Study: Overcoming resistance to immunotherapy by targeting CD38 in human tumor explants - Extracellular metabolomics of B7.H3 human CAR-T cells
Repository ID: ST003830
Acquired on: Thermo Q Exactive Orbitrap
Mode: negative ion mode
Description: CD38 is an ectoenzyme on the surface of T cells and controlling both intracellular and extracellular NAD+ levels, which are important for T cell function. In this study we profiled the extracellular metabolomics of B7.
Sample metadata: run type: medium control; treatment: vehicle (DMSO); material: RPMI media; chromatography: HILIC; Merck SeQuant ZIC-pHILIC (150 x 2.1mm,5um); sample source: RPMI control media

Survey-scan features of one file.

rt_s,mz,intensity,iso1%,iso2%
382,192.002,4.1e5,-,-
383,172.958,2.7e6,-,-
383,288.040,1.5e6,9,40
383,298.989,1.5e6,-,-
383,154.947,1.1e6,-,-
383,114.024,9.2e5,-,-
383,246.066,8.3e5,-,-
383,261.042,7.9e5,-,-
383,307.047,6.9e5,-,-
383,287.057,3.3e5,-,-
383,173.957,3.0e5,-,-
383,153.054,2.6e5,-,-
384,100.040,6.0e5,-,-
384,299.068,4.8e5,-,-
385,128.042,4.8e5,-,-
385,257.077,4.2e5,-,-
385,280.063,3.9e5,-,-
385,188.036,3.3e5,-,-
386,187.053,3.9e5,-,-
388,323.041,5.5e5,-,-
388,224.028,3.3e5,-,-
388,303.001,2.9e5,-,-
389,155.002,1.4e6,-,-
389,251.094,4.8e5,-,-
389,349.125,2.7e5,-,-
390,225.024,1.1e6,-,-
390,128.074,2.8e5,-,-
391,430.084,3.4e5,-,-
393,128.030,9.4e5,-,-
393,236.004,8.1e5,-,-
393,283.068,3.2e5,-,-
394,232.924,1.1e6,-,-
394,154.947,8.6e5,-,-
394,187.034,8.4e5,-,-
394,147.047,6.5e5,-,-
396,232.020,2.9e5,-,-
397,202.119,4.4e5,-,-
398,270.101,4.2e5,-,-
400,159.015,3.2e5,-,-
400,123.902,3.0e5,-,-
401,90.028,2.3e6,-,-
403,255.018,2.8e5,-,-
406,131.091,1.7e6,-,-
406,155.001,1.5e6,-,-
406,232.925,3.2e5,-,-
411,306.058,3.0e5,-,-
415,339.927,3.6e5,-,-
417,146.082,9.0e5,7,-
417,194.906,4.2e5,-,-
417,275.996,4.0e5,-,-
417,357.938,3.0e5,22,-
418,209.949,2.5e6,12,13
418,243.899,3.3e5,-,-
419,99.006,5.8e5,-,-
421,257.986,2.1e6,-,-
424,201.025,2.3e6,10,-
424,155.002,1.5e6,-,-
424,141.017,1.2e6,-,-
424,122.085,9.7e5,-,-
424,341.120,4.2e5,-,-
424,297.990,3.8e5,-,-
425,449.015,2.7e5,-,-
426,188.093,1.1e6,-,-
427,320.062,2.5e6,-,-
427,302.051,2.2e6,24,-
427,430.084,1.5e6,-,-
427,295.034,1.5e6,-,-
427,408.089,1.3e6,-,-
427,324.034,1.0e6,-,-
427,317.044,1.0e6,-,-
427,210.038,9.0e5,-,-
427,196.061,8.3e5,-,-
427,173.017,6.9e5,-,-
427,339.068,5.7e5,-,-
427,302.000,5.1e5,-,-
427,283.085,3.5e5,-,-
427,117.068,2.9e5,-,-
428,165.067,1.5e6,-,-
428,246.061,1.4e6,-,-
428,216.051,1.1e6,-,-
428,248.077,1.0e6,-,-
428,171.077,9.9e5,-,-
428,163.025,9.7e5,-,-
428,116.067,9.3e5,-,-
428,177.040,8.3e5,-,-
428,270.046,7.0e5,-,-
428,156.030,6.6e5,-,-
428,230.103,6.2e5,-,-
428,221.066,4.8e5,-,-
428,169.087,4.6e5,-,-
428,452.141,4.0e5,-,-
428,152.002,3.8e5,-,-
428,201.113,3.5e5,-,-
428,199.072,3.5e5,-,-
428,273.061,3.0e5,-,-
428,342.043,2.9e5,-,-
429,144.030,2.6e6,-,-
429,291.035,2.5e6,18,-
429,201.040,2.3e6,14,69
429,265.056,2.1e6,-,-
429,146.046,2.1e6,-,-
429,142.998,1.7e6,-,-
429,153.067,1.6e6,-,-
429,126.020,1.5e6,-,-
429,131.010,1.3e6,-,-
429,226.083,1.3e6,-,-
429,149.045,1.1e6,-,-
429,263.040,1.1e6,-,-
429,319.048,9.5e5,-,-
429,331.067,9.3e5,-,-
429,293.051,8.9e5,-,-
429,151.051,8.7e5,-,-
429,417.067,8.4e5,-,-
429,83.014,8.1e5,-,-
429,163.061,7.7e5,-,-
429,214.035,7.6e5,-,-
429,317.068,7.1e5,-,-
429,439.090,6.9e5,-,-
429,117.019,6.8e5,-,-
429,228.087,6.3e5,-,-
429,99.008,6.0e5,-,-
429,362.019,5.7e5,-,-
429,291.052,5.6e5,-,-
429,73.029,5.2e5,-,-
429,293.114,5.2e5,-,-
429,109.040,4.9e5,-,-
429,256.046,4.7e5,-,-
429,82.030,4.5e5,-,-
429,315.083,4.1e5,-,-
429,328.067,3.8e5,-,-
429,369.008,3.4e5,-,-
429,91.739,3.2e5,-,-
429,356.110,2.6e5,-,-
430,365.036,2.8e6,-,-
430,168.078,2.5e6,-,-
430,176.002,2.1e6,-,-
430,139.999,1.9e6,-,-
430,335.062,1.7e6,-,-
430,259.129,1.4e6,-,-
430,193.035,1.2e6,-,-
430,128.046,1.1e6,-,-
430,329.051,1.1e6,-,-
430,227.067,9.9e5,-,-
430,127.004,9.2e5,-,-
430,274.056,8.3e5,-,-
430,363.057,7.3e5,-,-
430,155.046,7.3e5,-,-
430,123.056,7.0e5,-,-
430,285.025,7.0e5,-,-
430,273.042,6.0e5,-,-
430,321.091,5.7e5,-,-
430,377.072,5.6e5,-,-
430,389.072,5.6e5,-,-
430,231.031,5.2e5,-,-
430,114.020,5.0e5,-,-
430,135.056,4.9e5,-,-
430,213.040,4.5e5,-,-
430,152.083,4.4e5,-,-
430,339.123,3.0e5,-,-
430,301.056,2.9e5,-,-
430,230.067,2.8e5,-,-
432,172.025,2.5e6,-,-
432,277.056,1.9e6,-,-
432,383.046,1.2e6,-,-
432,286.056,9.7e5,-,-
432,198.040,7.4e5,-,-
432,247.046,7.3e5,-,-
432,330.064,6.5e5,-,-
432,197.056,6.5e5,-,-
432,317.018,6.3e5,-,-
432,169.014,6.3e5,-,-
432,165.991,5.1e5,-,-
432,301.067,4.9e5,-,-
432,218.067,4.4e5,-,-
432,141.019,4.3e5,-,-
432,292.067,4.3e5,-,-
432,116.038,4.3e5,-,-
432,212.056,3.5e5,-,-
432,212.017,3.3e5,-,-
433,199.025,2.6e6,-,-
433,158.014,1.2e6,-,-
433,191.031,8.8e5,-,-
433,289.056,7.3e5,-,-
433,98.025,7.0e5,-,-
433,200.020,6.9e5,-,-
433,229.082,6.7e5,-,-
433,239.019,4.0e5,-,-
433,154.014,3.4e5,-,-
434,180.033,1.4e6,-,-
434,283.118,1.2e6,-,-
434,117.069,1.0e6,-,-
434,146.966,9.9e5,-,-
434,215.067,9.9e5,-,-
434,270.101,3.3e5,-,-
435,254.015,2.6e6,8,-
435,339.104,6.0e5,-,-
435,178.072,5.7e5,-,-
435,121.082,3.9e5,-,-
435,273.025,3.2e5,-,-
435,325.042,2.8e5,-,-
436,159.066,2.0e6,-,-
436,304.067,1.3e6,-,-
436,186.077,7.4e5,-,-
436,236.004,6.0e5,-,-
436,187.097,4.1e5,-,-
436,427.133,3.9e5,-,-
436,197.045,3.5e5,-,-
436,116.059,3.4e5,-,-
436,115.076,3.1e5,-,-
436,151.020,3.1e5,-,-
437,214.021,1.6e6,-,-
437,229.035,8.0e5,-,-
437,173.056,7.3e5,-,-
437,114.061,6.9e5,-,-
437,205.035,5.4e5,-,-
437,108.020,3.9e5,-,-
438,161.009,2.2e6,-,-
438,245.030,1.0e6,-,-
438,115.053,4.3e5,-,-
440,170.997,1.7e6,-,-
440,99.009,1.1e6,-,-
440,319.067,9.9e5,-,-
440,152.023,6.6e5,-,-
440,88.040,4.5e5,-,-
440,208.059,3.7e5,-,-
440,241.035,3.6e5,-,-
441,273.072,1.5e6,17,-
441,278.938,5.5e5,-,-
441,116.035,5.3e5,-,-
441,113.996,3.7e5,-,-
441,294.179,3.6e5,-,-
441,275.088,3.0e5,-,-
441,114.062,2.9e5,-,-
442,115.003,2.5e6,-,-
442,181.025,7.4e5,-,-
442,227.067,6.1e5,-,-
442,156.078,5.6e5,-,-
442,391.088,3.8e5,-,-
442,145.050,3.7e5,-,-
442,219.077,3.0e5,-,-
442,318.932,2.7e5,-,-
443,215.837,4.7e5,-,-
443,203.056,3.5e5,-,-
443,318.064,2.9e5,-,-
444,391.032,6.9e5,-,-
445,119.066,2.7e5,-,-
445,149.994,2.7e5,-,-
446,228.051,1.9e6,10,-
446,166.054,1.5e6,-,-
446,293.997,1.4e6,-,-
446,100.040,4.9e5,-,-
446,251.003,3.9e5,-,-
446,80.012,2.8e5,-,-
448,371.974,1.1e6,-,-
448,379.122,2.9e5,-,-
449,351.074,1.6e6,13,-
449,461.074,9.6e5,-,-
449,361.077,3.9e5,-,-
449,350.078,3.6e5,-,-
449,246.081,3.4e5,-,-
449,390.981,3.3e5,-,-
450,183.077,1.0e6,-,-
450,100.985,1.0e6,-,-
450,201.088,7.8e5,-,-
450,359.062,6.2e5,-,-
450,389.072,4.3e5,-,-
450,182.046,4.1e5,-,-
450,201.004,3.7e5,-,-
450,139.999,3.5e5,-,-
450,269.041,2.9e5,-,-
451,187.109,5.2e5,-,-
451,415.116,2.7e5,-,-
452,303.035,1.0e6,-,-
452,349.078,4.5e5,-,-
452,469.083,4.3e5,-,-
452,258.921,3.9e5,-,-
452,465.105,3.8e5,-,-
452,242.041,3.3e5,-,-
452,464.117,2.7e5,-,-
453,287.040,8.0e5,-,-
453,255.035,7.9e5,-,-
453,185.056,7.6e5,-,-
453,287.058,7.3e5,-,-
453,172.033,7.2e5,-,-
453,311.115,7.0e5,-,-
453,405.104,5.1e5,-,-
453,332.135,4.6e5,-,-
453,340.052,3.5e5,-,-
453,405.132,3.1e5,-,-
453,177.057,2.8e5,-,-
455,172.958,2.3e6,-,-
455,249.061,1.3e6,16,-
455,420.119,1.2e6,-,-
455,232.924,1.1e6,-,-
455,154.947,1.1e6,-,-
455,218.022,5.5e5,-,-
455,140.035,2.6e5,-,-
456,573.116,2.7e6,-,-
456,531.115,1.7e6,24,-
456,277.056,1.6e6,16,-
456,141.019,1.2e6,-,-
456,364.039,9.4e5,-,-
456,181.063,6.2e5,-,-
456,333.012,6.2e5,-,-
456,198.954,6.2e5,-,-
456,586.179,6.1e5,32,-
456,391.154,5.8e5,-,-
456,530.119,4.8e5,-,-
456,183.029,4.1e5,-,-
456,339.110,3.7e5,-,-
456,183.041,3.3e5,-,-
456,233.066,2.9e5,-,-
456,520.989,2.7e5,-,-
456,285.073,2.6e5,-,-
457,163.040,2.0e6,12,-
457,354.032,1.8e6,15,-
457,259.045,1.7e6,-,-
457,293.175,1.6e6,-,-
457,399.096,1.2e6,25,-
457,252.087,1.2e6,25,-
457,119.050,1.1e6,-,-
457,393.149,9.2e5,-,-
457,246.061,8.3e5,-,-
457,189.090,7.2e5,-,-
457,169.014,7.2e5,-,-
457,153.019,7.0e5,-,-
457,453.088,6.2e5,-,-
457,361.140,5.4e5,-,-
457,352.088,4.4e5,-,-
457,159.030,4.4e5,-,-
457,301.067,3.9e5,-,-
457,189.076,3.6e5,-,-
457,123.902,3.5e5,-,-
457,212.075,3.3e5,-,-
457,440.120,3.0e5,-,-
457,200.056,2.9e5,-,-
458,168.078,2.3e6,10,-
458,264.077,1.6e6,-,-
458,286.054,1.3e6,32,-
458,442.016,7.7e5,-,-
458,194.906,6.9e5,-,-
458,260.053,6.7e5,-,-
458,257.030,5.7e5,-,-
458,575.109,4.2e5,-,-
458,291.072,3.8e5,-,-
458,261.072,3.6e5,-,-
458,162.056,3.1e5,-,-
459,215.067,7.5e5,-,-
459,574.119,7.2e5,-,-
459,476.104,5.0e5,33,-
460,207.996,7.0e5,-,-
460,285.974,6.3e5,-,-
460,364.948,3.3e5,-,-
460,187.072,3.2e5,-,-
460,345.083,3.0e5,-,-
460,134.061,2.9e5,-,-
461,208.993,2.5e6,-,-
461,286.970,2.4e6,-,-
461,218.035,1.9e6,-,-
461,374.078,1.4e6,-,-
461,304.981,1.2e6,-,-
461,278.068,9.7e5,12,-
461,232.050,5.5e5,-,-
461,206.030,5.2e5,-,-
461,203.037,3.3e5,-,-
461,178.051,3.0e5,-,-
461,303.984,2.8e5,-,-
461,144.066,2.7e5,-,-
463,393.092,7.3e5,-,-
463,249.042,4.0e5,-,-
463,328.048,3.8e5,-,-
463,283.057,3.4e5,-,-
464,170.046,7.0e5,-,-
464,305.032,6.2e5,-,-
464,406.063,5.1e5,-,-
465,300.039,1.3e6,-,-
466,405.079,5.9e5,-,-
466,215.039,4.1e5,-,-
467,304.048,1.8e6,-,-
467,364.001,6.2e5,-,-
467,382.063,5.1e5,-,-
467,303.051,5.0e5,-,-
467,122.976,4.1e5,-,-
467,371.987,4.1e5,-,-
467,460.090,3.8e5,-,-
467,196.061,3.7e5,-,-
467,224.002,3.4e5,-,-
467,360.130,2.9e5,-,-
467,390.048,2.8e5,-,-
468,142.014,1.4e6,-,-
468,231.062,9.8e5,20,-
468,103.999,7.0e5,-,-
468,294.009,4.9e5,-,-
468,330.046,4.8e5,-,-
468,364.052,3.2e5,-,-
468,425.057,2.7e5,-,-
470,381.078,1.4e6,15,-
470,71.014,1.1e6,-,-
470,235.046,6.4e5,-,-
470,533.162,4.0e5,-,-
